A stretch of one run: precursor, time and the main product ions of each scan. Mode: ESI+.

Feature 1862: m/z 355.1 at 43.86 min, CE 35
# M/Z	Relative intensity
267.0	100.0
285.0	14.5
337.0	5.5
339.0	5.1

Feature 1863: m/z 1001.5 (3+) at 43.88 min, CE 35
# M/Z	Relative intensity
582.5	9.2
722.6	10.0
724.5	8.6
780.7	80.7
781.6	17.4
795.4	15.6
797.5	16.4
846.0	13.9
863.8	15.9
864.5	12.0
866.5	23.4
867.5	10.0
906.7	17.5
911.7	32.6
920.6	71.9
921.4	19.8
968.8	9.8
980.2	9.7
983.5	11.6
1060.3	10.9
1069.0	11.2
1103.5	10.6
1104.5	14.2
1163.2	19.0
1163.8	100.0
1164.8	45.7
1191.6	10.0
1197.8	9.5
1276.8	14.4
1312.8	8.8
1321.0	15.8
1385.5	14.8
1443.7	44.1
1444.8	26.0
1559.8	34.9
1560.9	25.3

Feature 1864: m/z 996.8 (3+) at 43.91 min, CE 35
# M/Z	Relative intensity
582.5	13.7
639.2	6.4
724.4	8.8
780.7	70.6
781.7	6.3
795.5	10.9
846.0	18.6
848.2	13.6
857.1	13.7
864.0	7.3
866.6	16.1
895.7	5.8
904.9	29.6
905.6	5.9
913.7	72.5
914.6	10.5
978.4	6.4
979.4	15.4
1053.4	6.2
1062.2	13.1
1090.0	6.3
1097.8	11.8
1163.6	100.0
1164.6	36.7
1165.6	5.9
1276.6	11.1
1314.4	10.2
1379.1	7.9
1399.9	7.7
1429.6	28.6
1430.7	22.3
1431.8	7.5
1559.7	13.3
1560.8	13.9
1825.8	8.4
1827.0	5.9

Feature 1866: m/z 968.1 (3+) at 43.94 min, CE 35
# M/Z	Relative intensity
745.5	5.2
847.2	8.2
870.0	8.2
875.9	15.8
950.8	6.4
1140.1	5.7
1261.0	8.0
1269.7	73.3
1270.3	61.9
1304.5	6.3
1313.5	100.0

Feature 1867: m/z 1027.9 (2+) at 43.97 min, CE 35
# M/Z	Relative intensity
988.2	100.0

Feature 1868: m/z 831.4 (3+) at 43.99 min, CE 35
# M/Z	Relative intensity
383.0	8.1
436.3	8.6
496.3	11.0
512.3	4.5
516.2	13.8
567.4	15.2
571.7	4.6
580.4	5.9
627.2	6.8
635.5	5.3
636.1	9.4
644.4	16.3
701.0	5.7
714.4	16.4
741.9	4.4
774.8	12.7
782.4	9.7
783.0	5.1
801.5	8.5
813.8	4.6
890.2	52.7
954.8	7.4
963.5	67.0
964.1	46.9
990.7	7.7
999.0	100.0
999.6	66.0
1000.3	4.8
1031.7	4.7
1047.0	7.8
1055.8	90.7
1112.3	71.6
1161.9	14.7
1205.7	13.6
1461.7	9.9
1621.9	5.0

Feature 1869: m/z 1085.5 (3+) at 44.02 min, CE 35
# M/Z	Relative intensity
454.5	4.5
482.4	4.4
572.4	11.3
784.5	28.4
785.5	16.3
883.5	5.0
925.4	5.2
984.5	5.7
1045.6	4.5
1047.0	7.5
1052.8	16.9
1053.5	6.4
1067.2	5.6
1067.9	9.5
1147.7	12.7
1148.7	7.7
1203.2	9.3
1204.1	7.6
1227.8	8.7
1236.3	11.9
1339.3	4.6
1342.2	4.0
1342.9	4.1
1378.6	10.1
1379.3	13.8
1387.1	53.8
1388.0	100.0
1388.9	17.9
1530.2	7.5
1990.0	4.2
1991.0	5.6

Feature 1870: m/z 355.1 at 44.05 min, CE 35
# M/Z	Relative intensity
267.0	100.0
284.9	15.0
337.1	7.2

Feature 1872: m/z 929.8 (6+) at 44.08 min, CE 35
# M/Z	Relative intensity
758.5	100.0
770.1	31.1
845.5	19.1
854.0	33.4
858.5	59.0
875.2	16.7
882.1	32.4
896.4	30.3
900.0	35.8
903.5	75.6
906.9	84.3
911.1	32.3
913.8	16.6
915.2	27.2
943.5	36.3
957.3	17.4
960.8	81.7
968.4	32.3
972.7	30.8
998.8	44.0
1016.9	19.8
1037.2	26.4
1110.6	37.1
1133.6	49.9
1137.9	30.6
1138.6	35.3
1144.2	48.0
1144.9	16.4
1161.8	38.1
1179.1	25.8
1181.9	25.0
1183.6	21.2
1196.5	19.8
1200.7	59.3
1205.3	99.8
1220.4	23.7

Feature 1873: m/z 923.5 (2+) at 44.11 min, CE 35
# M/Z	Relative intensity
458.4	76.2
571.3	80.4
684.4	12.3
706.3	14.9
776.6	7.1
785.7	16.6
874.8	5.4
882.4	6.1
892.7	6.9
895.6	6.8
896.5	6.8
899.6	26.3
901.8	8.2
902.6	8.2
904.3	6.1
905.2	20.2
906.2	11.6
907.6	5.9
908.3	7.9
947.5	8.7
1009.9	5.1
1012.6	12.2
1061.6	7.6
1140.7	27.1
1147.4	7.0
1162.5	7.3
1190.7	5.2
1194.9	4.6
1257.7	25.8
1258.8	11.3
1275.6	60.9
1310.9	12.2
1370.8	27.0
1371.7	23.0
1388.8	100.0
1600.6	6.9

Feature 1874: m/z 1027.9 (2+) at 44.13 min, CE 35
# M/Z	Relative intensity
988.2	100.0

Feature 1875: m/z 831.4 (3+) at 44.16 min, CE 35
# M/Z	Relative intensity
496.3	10.8
516.2	8.7
567.4	11.3
580.5	7.4
635.7	11.1
644.5	12.9
714.2	8.2
719.5	11.8
775.0	9.3
782.6	8.7
785.3	7.4
795.8	7.5
812.6	7.9
813.4	12.4
814.3	9.6
817.7	11.7
862.5	11.3
890.0	21.9
890.7	10.6
916.8	20.6
950.6	8.5
954.8	8.8
961.5	7.4
963.8	100.0
990.2	7.3
999.3	95.1
1000.1	11.0
1001.5	11.6
1032.2	8.5
1055.8	84.4
1112.1	20.2
1112.8	23.3
1161.5	7.6
1162.3	7.4
1205.7	10.9
1461.8	8.3

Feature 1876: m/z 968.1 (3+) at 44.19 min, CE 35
# M/Z	Relative intensity
780.8	8.7
870.0	8.4
876.0	10.2
950.8	7.6
956.4	4.9
1083.8	4.6
1163.6	6.3
1261.4	5.9
1270.0	100.0
1313.5	67.8

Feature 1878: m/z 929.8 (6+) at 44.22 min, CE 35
# M/Z	Relative intensity
758.6	80.5
759.5	20.8
770.3	28.3
854.1	36.5
858.6	69.9
882.5	47.4
896.7	21.5
900.0	24.7
903.5	63.9
907.0	80.4
911.1	40.2
913.7	17.3
915.6	19.8
918.4	19.6
943.4	26.5
960.9	78.5
964.6	17.1
968.5	28.5
972.9	19.4
998.6	40.7
999.6	19.6
1016.8	18.4
1037.9	25.8
1110.8	44.0
1133.6	63.2
1138.2	38.7
1138.8	29.4
1144.3	48.5
1162.0	42.2
1179.2	24.0
1182.2	33.3
1183.7	38.3
1200.9	67.9
1205.4	100.0
1220.6	22.2
1296.8	26.9

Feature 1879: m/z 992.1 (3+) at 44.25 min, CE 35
# M/Z	Relative intensity
582.4	10.1
780.7	65.9
795.5	12.7
797.5	8.4
841.1	12.0
850.1	8.8
866.4	19.9
878.5	7.3
892.5	9.8
897.4	11.7
898.2	23.8
906.6	81.3
963.5	6.0
973.5	8.1
974.4	12.7
975.3	6.6
1055.6	8.2
1066.5	7.0
1089.6	6.0
1090.8	10.0
1126.2	6.9
1163.6	100.0
1164.7	23.8
1183.7	7.5
1276.6	10.3
1284.6	6.4
1307.0	11.5
1371.1	7.9
1391.9	7.9
1414.9	11.1
1415.7	42.3
1416.7	11.4
1559.7	21.3
1560.7	9.4
1811.8	7.4
1812.9	5.9

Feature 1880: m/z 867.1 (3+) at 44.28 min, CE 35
# M/Z	Relative intensity
515.2	11.7
627.0	26.3
628.2	15.0
682.4	9.1
685.5	12.2
691.2	10.1
719.5	27.3
720.2	26.6
774.4	9.5
775.2	9.4
776.3	17.4
813.7	8.8
831.4	10.0
832.2	10.5
838.5	11.6
840.3	33.8
848.5	19.3
849.6	45.9
855.6	50.8
896.4	9.3
904.5	23.6
905.3	36.9
960.6	27.4
961.6	16.1
969.9	9.1
978.4	100.0
979.3	14.5
1034.5	30.3
1035.3	26.9
1089.0	8.5
1099.5	26.9
1145.6	12.5
1179.4	30.2
1212.7	11.9
1330.5	10.2
1331.5	8.7

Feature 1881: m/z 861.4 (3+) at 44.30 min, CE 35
# M/Z	Relative intensity
387.3	6.1
424.1	5.7
515.1	13.5
545.0	14.5
571.5	6.0
626.6	27.2
628.1	29.2
685.6	11.0
691.1	24.0
719.6	45.8
775.2	25.4
776.2	14.1
786.5	8.8
812.1	7.0
813.5	12.3
840.2	32.2
844.3	6.7
895.7	7.1
904.6	73.0
905.2	16.0
960.7	21.3
969.6	7.3
978.3	100.0
1034.9	36.2
1042.0	24.4
1042.7	13.8
1098.5	15.8
1099.1	21.9
1145.5	27.6
1146.5	6.1
1155.1	29.2
1202.3	10.0
1204.0	9.7
1204.8	72.7
1331.3	7.0
1494.4	12.7

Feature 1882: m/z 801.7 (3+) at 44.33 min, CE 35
# M/Z	Relative intensity
469.3	17.5
547.8	11.8
580.3	4.6
597.4	12.8
604.5	4.4
633.0	5.3
723.9	13.4
733.0	5.5
783.4	5.3
784.1	5.3
790.1	10.0
825.5	4.4
895.4	5.5
904.1	19.8
935.1	13.0
939.7	11.7
968.2	21.8
1041.8	19.8
1106.0	7.4
1106.7	6.2
1115.3	100.0
1196.7	6.3

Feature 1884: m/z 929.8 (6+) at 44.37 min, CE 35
# M/Z	Relative intensity
758.4	88.4
759.6	18.5
770.1	24.4
845.1	15.7
854.1	30.7
858.5	48.7
882.1	39.2
896.6	26.8
903.5	51.6
907.0	87.3
908.3	20.0
911.2	36.7
915.4	36.0
943.4	25.1
957.0	17.4
960.8	87.2
968.5	24.2
989.8	16.9
998.2	15.3
999.0	33.5
1037.3	34.4
1094.4	28.8
1110.6	33.3
1129.2	19.2
1133.5	49.5
1137.9	20.1
1138.6	54.1
1144.3	65.2
1161.8	25.7
1176.2	17.4
1181.8	23.6
1183.5	37.1
1200.8	55.0
1205.3	100.0
1220.7	17.9
1296.8	25.4

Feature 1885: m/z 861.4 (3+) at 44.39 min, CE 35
# M/Z	Relative intensity
387.3	11.7
515.2	21.2
545.0	12.5
626.4	29.9
628.1	26.5
691.0	23.7
719.6	53.5
746.5	28.4
775.2	23.1
776.1	18.1
786.5	10.1
789.5	31.7
813.5	23.5
840.0	24.3
840.8	19.7
843.0	17.4
843.9	19.5
844.5	32.6
845.5	10.2
904.7	91.5
960.6	28.4
969.4	12.6
978.1	100.0
978.7	34.3
1034.8	43.8
1042.2	34.7
1055.7	15.1
1098.7	25.9
1099.7	16.9
1145.5	31.2
1146.3	10.4
1155.4	28.4
1202.6	21.7
1204.5	49.9
1205.2	28.3
1494.4	9.9

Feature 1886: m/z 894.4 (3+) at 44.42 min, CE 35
# M/Z	Relative intensity
413.4	7.5
526.5	13.8
566.6	7.8
625.4	14.9
653.7	6.5
661.0	10.8
669.8	7.6
710.7	6.3
719.5	24.8
776.3	100.0
777.4	13.6
830.0	9.1
830.9	9.1
833.3	8.4
867.4	8.6
872.8	8.7
876.0	9.4
877.0	11.7
944.9	30.7
945.5	7.1
953.7	77.1
975.1	7.3
988.0	8.2
1017.6	7.4
1131.6	26.5
1132.6	7.5
1189.9	12.9
1195.4	8.5
1202.3	8.8
1203.6	21.9
1204.3	9.2
1244.7	7.2
1268.3	9.2
1338.6	8.8
1437.6	7.8
1550.9	7.8

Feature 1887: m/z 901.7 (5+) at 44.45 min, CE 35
# M/Z	Relative intensity
828.6	5.1
846.5	5.8
847.2	6.6
853.9	11.9
858.6	31.4
870.8	12.2
875.5	25.3
878.1	12.0
881.1	9.9
882.4	38.4
883.5	5.4
884.3	7.1
886.0	6.2
887.8	5.2
961.6	28.8
968.5	14.2
973.0	9.1
996.7	10.0
1001.3	11.2
1015.6	5.8
1022.4	5.2
1029.2	8.1
1030.2	7.2
1033.7	18.0
1057.8	8.3
1062.1	42.1
1073.1	5.8
1074.5	8.2
1090.4	100.0
1110.8	22.9
1123.2	6.4
1138.3	20.9
1139.0	10.4
1144.1	8.2
1144.8	17.2
1296.8	5.3

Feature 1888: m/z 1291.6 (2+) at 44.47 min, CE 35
# M/Z	Relative intensity
498.1	11.6
515.3	14.0
571.4	15.5
610.9	14.4
628.2	52.4
775.1	19.1
813.7	17.7
831.1	13.0
904.3	16.4
960.6	63.7
961.7	44.4
978.1	11.4
1032.4	13.2
1034.6	23.0
1035.4	11.6
1042.5	17.5
1088.8	46.2
1089.7	17.1
1145.6	40.0
1251.8	59.7
1252.7	34.5
1273.1	23.2
1273.8	24.1
1274.7	17.3
1380.9	19.9
1437.8	100.0
1438.9	64.6
1550.9	29.3
1552.0	24.0
1662.9	24.3
1678.8	24.4
1680.0	15.4
1791.4	12.7
1807.9	36.8
1955.0	18.4
1956.3	14.4

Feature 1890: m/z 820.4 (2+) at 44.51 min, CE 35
# M/Z	Relative intensity
246.1	5.5
317.0	7.9
362.0	11.4
409.3	31.2
475.2	8.5
538.4	54.1
539.4	6.4
639.9	8.4
661.3	4.9
679.2	12.3
701.4	82.5
702.4	15.6
713.4	84.5
714.0	36.9
788.7	10.9
921.4	8.9
939.4	51.2
940.4	15.1
961.6	30.4
962.5	9.8
1084.5	7.0
1101.8	7.3
1102.5	36.0
1103.6	12.6
1108.6	21.1
1109.7	8.1
1165.6	100.0
1166.6	40.0
1231.5	29.7
1232.5	11.9
1278.6	26.1
1279.7	12.7
1394.6	22.4
1395.7	11.5
1465.6	20.0
1466.6	11.9

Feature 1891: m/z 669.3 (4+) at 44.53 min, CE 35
# M/Z	Relative intensity
373.3	9.0
430.9	8.2
512.2	29.9
545.4	7.7
559.7	7.1
568.9	83.6
571.0	20.0
603.3	6.8
612.3	7.5
612.9	6.9
616.4	7.5
627.6	27.8
633.0	9.3
637.9	10.8
649.0	13.8
651.3	21.6
652.4	13.5
653.0	21.2
705.8	16.9
711.6	9.5
726.6	34.5
754.9	10.8
755.5	11.6
767.9	8.3
769.9	100.0
770.6	22.8
817.9	14.9
826.7	26.2
848.1	7.9
899.0	15.1
899.8	9.2
908.2	13.4
956.6	11.0
965.5	10.7
966.1	8.8
1023.7	8.8

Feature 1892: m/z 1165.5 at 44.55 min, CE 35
# M/Z	Relative intensity
1101.6	100.0

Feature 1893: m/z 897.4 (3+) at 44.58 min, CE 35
# M/Z	Relative intensity
413.3	15.9
526.3	12.5
611.5	13.1
625.4	6.3
660.5	19.5
661.6	6.7
719.4	13.0
752.4	9.0
785.5	16.5
861.9	15.1
865.4	6.2
869.4	6.2
870.6	8.9
871.3	6.2
876.5	100.0
877.4	8.5
878.5	9.0
879.5	20.1
880.4	9.3
945.3	6.3
1026.6	8.3
1123.8	7.8
1139.9	6.8
1140.7	31.1
1141.7	18.3
1152.5	10.4
1207.2	9.4
1208.0	17.5
1208.8	30.1
1221.4	7.3
1253.8	14.6
1254.8	9.3
1255.7	6.3
1272.6	11.3
1273.4	12.3
1338.3	7.4

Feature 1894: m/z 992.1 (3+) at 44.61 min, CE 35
# M/Z	Relative intensity
582.6	13.9
724.5	7.7
780.4	35.0
781.1	29.8
795.5	11.2
797.4	7.6
841.1	12.0
846.3	12.1
849.9	13.7
850.5	7.5
866.6	19.2
897.8	24.7
898.6	8.1
906.4	50.2
907.1	51.8
974.4	16.5
1046.1	8.7
1055.4	13.9
1090.6	13.5
1091.4	9.9
1126.3	8.1
1163.6	100.0
1164.7	47.6
1257.5	8.8
1276.7	12.4
1284.5	10.0
1306.8	13.2
1307.5	9.0
1371.5	10.8
1391.6	7.5
1414.9	7.6
1415.7	40.9
1416.7	18.5
1559.9	21.3
1560.8	10.6
1811.8	9.8

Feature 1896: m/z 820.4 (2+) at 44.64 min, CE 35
# M/Z	Relative intensity
317.0	6.0
362.2	9.6
409.3	23.8
475.3	8.1
538.3	43.2
640.0	10.5
679.5	10.2
701.5	65.1
713.3	92.3
788.5	7.1
875.5	4.1
921.4	7.6
939.5	39.1
961.6	27.2
1084.4	6.1
1101.9	7.5
1102.5	30.0
1108.5	19.5
1165.6	100.0
1213.5	4.1
1231.5	30.5
1278.7	27.3
1394.5	23.3
1425.9	4.7
1465.5	23.5

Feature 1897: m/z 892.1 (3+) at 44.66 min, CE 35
# M/Z	Relative intensity
413.3	34.2
526.3	26.2
603.5	49.5
612.5	26.6
625.4	22.2
652.9	73.1
653.6	30.9
662.1	28.7
711.4	53.5
712.2	23.9
785.5	84.3
786.4	21.2
860.4	33.1
880.9	25.4
1009.8	30.4
1026.5	25.6
1123.7	30.9
1136.5	36.4
1140.6	100.0
1141.7	50.2
1191.6	25.0
1200.1	38.3
1200.9	79.8
1205.6	32.6
1223.6	24.0
1236.6	22.2
1253.7	68.6
1254.7	38.1
1264.7	42.6
1265.5	50.8
1322.8	45.2
1323.7	32.1
1352.7	34.1
1421.8	47.6
1422.8	24.1
1534.8	20.9

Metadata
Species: Homo sapiens
Instrument: Thermo LTQ XL
Preparation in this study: Sweat pooled, frozen, lyophilized; SDS-PAGE in 2 gels (175 ug peptides or 2 ug protein), slices excised, in-gel digested, reversed-phase nanoLC-MS/MS (Easy-Spray PepMap) on LTQ XL.
Fraction: gel slice C
Material: sweat
Method: gel loaded with 2ug_Protein
Treatment: exercise on treadmill
Run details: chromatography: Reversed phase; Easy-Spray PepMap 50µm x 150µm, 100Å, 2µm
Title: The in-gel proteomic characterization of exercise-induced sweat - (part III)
